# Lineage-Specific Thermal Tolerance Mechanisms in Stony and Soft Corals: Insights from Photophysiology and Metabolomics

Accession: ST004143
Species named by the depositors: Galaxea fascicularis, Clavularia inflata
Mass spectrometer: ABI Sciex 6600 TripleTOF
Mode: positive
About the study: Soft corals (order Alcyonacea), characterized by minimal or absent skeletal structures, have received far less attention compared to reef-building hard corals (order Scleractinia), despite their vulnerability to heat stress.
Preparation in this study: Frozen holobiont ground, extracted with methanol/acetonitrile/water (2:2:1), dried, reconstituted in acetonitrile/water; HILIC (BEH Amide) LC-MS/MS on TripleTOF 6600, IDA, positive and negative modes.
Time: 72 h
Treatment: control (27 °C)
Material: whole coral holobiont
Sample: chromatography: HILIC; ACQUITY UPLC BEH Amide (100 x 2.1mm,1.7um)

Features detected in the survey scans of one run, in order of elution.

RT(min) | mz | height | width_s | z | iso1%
9.37 | 171.066 | 2.7e6 | 11 | 2 | 14
9.42 | 126.077 | 8.7e6 | 5 | - | -
9.47 | 158.012 | 1.7e6 | 179 | - | -
9.48 | 112.062 | 4.2e6 | 7 | - | -
9.50 | 202.107 | 4.9e6 | 7 | 1 | 8
9.50 | 144.102 | 4.5e6 | 8 | - | -
9.50 | 132.102 | 3.4e6 | 7 | - | -
9.50 | 182.078 | 2.6e6 | 6 | - | -
9.50 | 341.168 | 1.9e6 | 3 | - | -
9.50 | 252.144 | 1.8e6 | 9 | - | -
9.50 | 128.954 | 1.5e6 | 3 | - | -
9.54 | 142.035 | 7.5e6 | 71 | - | -
9.55 | 112.062 | 4.4e6 | 5 | - | -
9.56 | 162.112 | 7.5e6 | 7 | 1 | 7
9.56 | 146.118 | 7.4e6 | 7 | 1 | 8
9.56 | 104.107 | 6.5e6 | 10 | 1 | 5
9.56 | 174.124 | 5.2e6 | 7 | 1 | 8
9.56 | 166.086 | 3.0e6 | 7 | - | -
9.56 | 176.128 | 2.7e6 | 7 | 1 | 9
9.56 | 158.118 | 1.7e6 | 7 | - | -
9.56 | 231.170 | 1.6e6 | 7 | - | -
9.56 | 174.112 | 1.3e6 | 11 | - | -
9.57 | 126.077 | 9.3e6 | 8 | - | -
9.57 | 160.046 | 1.4e6 | 90 | - | -
9.58 | 183.061 | 2.1e6 | 150 | 1 | 14
9.63 | 112.062 | 4.4e6 | 7 | - | -
9.63 | 144.033 | 1.2e6 | 156 | - | -
9.64 | 126.077 | 9.5e6 | 8 | - | -
9.70 | 116.046 | 1.5e6 | 120 | - | -
9.71 | 142.035 | 7.1e6 | 5 | - | -
9.71 | 91.050 | 2.0e6 | 221 | - | -
9.90 | 126.078 | 9.4e6 | 6 | - | -
9.91 | 112.062 | 5.0e6 | 15 | - | -
9.91 | 128.954 | 1.4e6 | 15 | - | -
9.97 | 126.077 | 1.0e7 | 7 | - | -
9.98 | 112.062 | 5.4e6 | 5 | 1 | 4
10.03 | 383.145 | 4.8e6 | 3 | - | -
10.03 | 397.160 | 3.7e6 | 3 | - | -
10.03 | 423.137 | 3.0e6 | 3 | - | -
10.03 | 540.219 | 2.5e6 | 15 | - | -
10.03 | 432.197 | 2.4e6 | 3 | - | -
10.03 | 437.153 | 2.1e6 | 3 | - | -
10.03 | 549.219 | 1.6e6 | 15 | 1 | 30
10.03 | 666.270 | 1.6e6 | 15 | - | -
10.03 | 297.185 | 1.3e6 | 13 | - | -
10.03 | 508.192 | 1.2e6 | 3 | - | -
10.04 | 174.124 | 1.7e6 | 4 | - | -
10.11 | 665.267 | 4.9e6 | 15 | - | -
10.11 | 562.374 | 3.0e6 | 7 | 1 | 40
10.11 | 600.365 | 2.3e6 | 5 | 1 | 41
10.11 | 658.371 | 1.6e6 | 6 | 1 | 47
10.11 | 412.248 | 1.6e6 | 7 | 1 | 27
10.11 | 410.233 | 1.4e6 | 8 | 1 | 30
10.11 | 783.418 | 1.3e6 | 4 | 1 | 44
10.11 | 414.264 | 1.2e6 | 7 | 1 | 30
10.13 | 679.282 | 5.1e6 | 15 | 1 | 34
10.13 | 583.339 | 2.0e6 | 5 | 1 | 36
10.13 | 581.322 | 1.6e6 | 5 | - | -
10.13 | 415.171 | 1.5e6 | 11 | 1 | 27
10.13 | 725.413 | 1.3e6 | 5 | 1 | 45
10.14 | 804.329 | 2.1e6 | 10 | 1 | 34
10.14 | 790.314 | 1.7e6 | 15 | 1 | 42
10.14 | 554.235 | 1.6e6 | 15 | 1 | 30
10.14 | 796.622 | 1.1e6 | 5 | 1 | 62
10.15 | 298.274 | 2.3e6 | 6 | 1 | 18
10.15 | 280.263 | 1.4e6 | 6 | - | -
10.15 | 320.256 | 1.1e6 | 7 | - | -
10.18 | 126.078 | 1.2e7 | 11 | - | -
10.21 | 126.077 | 1.5e7 | 5 | - | -
10.21 | 112.062 | 6.6e6 | 13 | - | -
10.21 | 151.035 | 2.6e6 | 13 | - | -
10.26 | 128.954 | 1.6e6 | 8 | - | -
10.30 | 112.062 | 5.8e6 | 5 | - | -
10.30 | 104.107 | 1.4e6 | 39 | - | -
10.37 | 111.067 | 1.4e7 | 11 | - | -
10.37 | 112.062 | 6.4e6 | 11 | - | -
10.40 | 111.067 | 1.4e7 | 3 | - | -
10.50 | 96.056 | 1.5e7 | 70 | - | -
10.52 | 112.062 | 6.1e6 | 54 | - | -
10.57 | 139.123 | 1.5e6 | 8 | - | -
10.60 | 126.077 | 1.6e7 | 13 | - | -
11.24 | 126.078 | 1.6e7 | 54 | - | -
11.44 | 96.056 | 1.4e7 | 23 | - | -
